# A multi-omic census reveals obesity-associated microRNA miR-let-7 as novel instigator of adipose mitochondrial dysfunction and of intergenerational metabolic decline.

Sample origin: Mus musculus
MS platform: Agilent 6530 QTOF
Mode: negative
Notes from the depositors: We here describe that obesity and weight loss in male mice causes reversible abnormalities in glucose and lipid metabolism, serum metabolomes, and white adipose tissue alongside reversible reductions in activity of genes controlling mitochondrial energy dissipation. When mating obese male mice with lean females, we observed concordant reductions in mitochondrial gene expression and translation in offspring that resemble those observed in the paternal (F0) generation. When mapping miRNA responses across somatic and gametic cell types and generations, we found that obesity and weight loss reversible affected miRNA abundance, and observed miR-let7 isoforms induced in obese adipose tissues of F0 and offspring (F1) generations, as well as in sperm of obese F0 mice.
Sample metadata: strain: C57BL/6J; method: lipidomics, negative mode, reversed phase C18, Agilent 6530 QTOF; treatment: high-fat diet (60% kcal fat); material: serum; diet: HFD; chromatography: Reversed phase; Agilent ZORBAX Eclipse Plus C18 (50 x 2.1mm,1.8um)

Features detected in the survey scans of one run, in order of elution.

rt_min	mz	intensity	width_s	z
0.15	113.070	2.6e3	13	-
0.15	301.004	1.4e3	10	-
0.18	223.137	1.2e3	3	-
0.20	195.082	1.4e3	5	-
0.20	197.050	1.3e3	10	-
0.21	146.971	1.6e3	5	-
0.21	358.993	1.5e3	4	-
0.22	455.107	1.3e3	6	-
0.22	377.094	1.1e3	7	-
0.23	225.000	3.1e3	6	-
0.23	224.023	1.8e3	10	-
0.23	709.015	1.2e3	6	-
0.23	483.137	1.2e3	7	-
0.24	217.117	2.2e3	3	-
0.25	256.236	1.2e3	6	-
0.26	431.164	1.1e3	2	-
0.27	227.199	1.1e3	4	-
0.28	221.015	1.9e3	4	-
0.28	253.028	1.2e3	4	-
0.31	1040.036	1.7e3	6	-
0.61	1608.704	1.7e3	4	1
0.62	1040.037	3.2e3	3	1
0.62	1336.755	3.0e3	5	1
0.62	1472.730	2.1e3	5	1
0.62	521.908	1.4e3	5	-
0.62	578.864	1.3e3	3	-
0.62	442.891	1.3e3	4	-
0.62	714.840	1.2e3	3	-
0.62	204.969	1.1e3	31	-
0.75	255.009	1.8e3	5	-
0.76	197.962	2.4e3	6	-
0.76	551.033	1.2e3	4	-
0.76	499.171	3.6e3	6	-
0.76	397.224	1.6e3	2	-
0.76	292.029	1.4e3	5	-
0.76	301.002	1.4e3	2	-
0.76	621.000	1.2e3	5	-
0.77	871.518	2.6e3	3	1
0.77	453.284	2.5e3	3	-
0.77	607.357	2.5e3	2	-
0.77	134.864	1.8e3	5	-
0.77	939.585	1.6e3	3	1
0.77	702.998	1.2e3	5	-
0.77	256.236	1.2e3	5	-
0.78	169.122	3.1e3	3	-
0.78	501.298	2.7e3	3	-
0.78	373.166	1.7e3	2	-
0.78	311.171	1.7e3	5	-
0.78	132.867	1.5e3	5	-
0.78	257.176	1.5e3	4	-
0.78	621.307	1.3e3	2	-
0.78	249.150	1.3e3	4	-
0.78	821.485	1.1e3	4	1
0.79	421.157	2.6e3	9	-
0.79	563.330	2.1e3	3	-
0.79	375.182	1.9e3	5	-
0.79	403.210	1.6e3	5	-
0.79	429.301	1.5e3	3	-
0.79	227.200	1.4e3	5	-
0.79	352.208	1.3e3	4	-
0.80	293.050	3.1e3	5	-
0.80	507.270	1.7e3	3	-
0.80	234.976	1.5e3	6	-
0.80	386.234	1.4e3	4	-
0.80	423.150	1.3e3	3	-
0.80	777.469	1.1e3	4	1
0.81	543.352	3.4e3	5	1
0.81	217.118	2.4e3	4	-
0.81	620.301	2.2e3	4	-
0.81	389.290	2.0e3	5	-
0.81	101.001	1.9e3	5	-
0.81	686.320	1.9e3	4	-
0.81	138.020	1.6e3	4	-
0.81	456.995	1.5e3	5	-
0.81	627.016	1.5e3	6	-
0.81	538.996	1.4e3	6	-
0.81	219.005	1.4e3	4	-
0.81	209.003	1.3e3	5	-
0.81	181.006	1.2e3	4	-
0.81	259.132	1.2e3	2	-
0.81	225.001	3.5e3	8	-
0.81	253.215	2.9e3	10	-
0.81	216.932	2.7e3	5	-
0.81	276.990	2.3e3	6	-
0.81	269.213	1.7e3	2	-
0.81	150.997	1.7e3	5	-
0.81	306.027	1.6e3	5	-
0.81	415.303	1.4e3	4	-
0.81	195.082	1.4e3	4	-
0.81	455.293	1.3e3	2	-
0.81	405.194	1.2e3	4	-
0.82	279.226	2.0e3	5	-
0.82	224.023	1.8e3	7	-
0.82	377.154	1.8e3	3	-
0.82	340.124	1.1e3	5	-
0.83	146.974	1.4e3	5	-
0.83	672.394	1.1e3	3	-
0.83	608.313	1.1e3	2	-
0.84	962.024	3.5e3	5	-
0.85	1162.185	3.3e3	4	-
0.85	1214.184	2.1e3	5	-
0.86	1246.185	2.6e3	4	-
0.86	689.413	2.1e3	5	-
0.87	1186.148	2.6e3	5	-
0.87	1258.204	1.6e3	3	-
0.87	1226.219	1.4e3	6	-
0.88	989.445	3.6e3	4	-
0.88	963.005	3.6e3	5	-
0.88	600.333	3.0e3	9	-
0.88	1051.948	2.1e3	5	-
0.88	1198.185	1.5e3	5	-
0.89	989.589	3.3e3	3	-
0.89	1116.139	1.9e3	4	-
0.89	1092.138	1.8e3	4	-
0.89	483.271	1.8e3	10	-
0.89	335.144	1.7e3	5	-
0.90	337.207	3.0e3	9	-
0.90	195.137	3.5e3	6	-
0.90	570.336	2.0e3	2	-
0.91	253.140	3.6e3	7	-
0.91	293.049	2.0e3	5	-
0.91	183.137	1.8e3	4	-
0.91	146.977	1.5e3	5	-
0.92	425.255	2.6e3	4	-
0.92	509.287	2.5e3	8	-
0.92	197.961	2.1e3	4	-
0.92	469.283	1.7e3	3	-
0.93	61.988	3.8e3	14	-
0.93	174.001	3.7e3	11	-
0.93	545.013	2.4e3	14	-
0.93	634.334	2.3e3	5	-
0.93	373.010	2.2e3	7	-
0.93	209.004	2.1e3	9	-
0.93	417.035	1.6e3	4	-
0.93	627.017	1.5e3	4	-
0.93	269.210	1.5e3	5	-
0.93	376.099	1.3e3	3	-
0.93	358.998	1.2e3	3	-
0.93	180.969	1.1e3	6	-
0.94	609.356	3.1e3	7	1
0.94	116.971	3.0e3	14	-
0.94	469.027	2.9e3	8	-
0.94	291.007	2.8e3	9	-
0.94	689.176	2.7e3	8	-
0.94	341.111	2.6e3	7	-
0.94	335.033	2.4e3	12	-
0.94	400.147	2.4e3	5	-
0.94	538.996	1.7e3	8	-
0.94	159.978	1.4e3	9	-
0.94	433.220	1.2e3	3	-
0.94	621.000	1.2e3	3	3
0.94	482.150	1.2e3	4	-
0.94	539.319	1.1e3	5	-
0.94	397.223	1.1e3	8	-
0.95	243.194	2.9e3	7	-
0.95	101.000	2.5e3	16	-
0.95	375.180	2.5e3	14	-
0.95	276.991	2.1e3	9	-
0.95	101.020	1.8e3	9	-
0.95	311.170	1.4e3	27	-
0.95	586.340	1.3e3	3	-
0.95	415.303	1.2e3	3	-
0.95	376.182	1.1e3	7	-
0.95	449.000	1.1e3	4	-
0.95	253.031	3.6e3	11	-
0.95	325.193	3.5e3	4	-
0.95	388.250	3.3e3	5	-
0.95	283.031	2.3e3	32	-
0.95	150.998	2.2e3	9	-
0.95	340.125	2.0e3	10	-
0.95	601.350	1.7e3	8	-
0.95	824.356	1.7e3	12	-
0.95	496.290	1.4e3	7	-
0.95	233.023	1.3e3	16	-
0.95	422.134	1.3e3	4	-
0.95	121.033	1.3e3	2	-
0.95	490.272	1.1e3	3	-
0.96	224.025	2.1e3	5	-
0.96	653.302	1.9e3	4	-
0.96	598.345	1.6e3	8	-
0.96	571.327	1.3e3	11	-
0.96	674.410	1.2e3	5	-
0.97	608.355	2.8e3	12	-
0.97	753.187	2.2e3	7	-
0.97	556.315	2.1e3	6	-
0.97	336.183	2.0e3	8	-
0.97	570.319	2.0e3	7	-
0.97	555.317	1.9e3	5	-
0.97	225.150	1.3e3	5	-
0.98	630.386	3.2e3	7	-
0.98	818.337	2.1e3	12	1
0.98	217.118	2.1e3	3	-
0.98	377.225	2.1e3	7	-
0.98	506.264	1.8e3	6	-
0.98	450.261	1.7e3	7	-
0.98	777.492	1.5e3	6	1
0.99	475.213	2.6e3	11	-
0.99	221.020	2.4e3	26	-
0.99	212.095	1.8e3	8	-
0.99	566.323	1.6e3	2	-
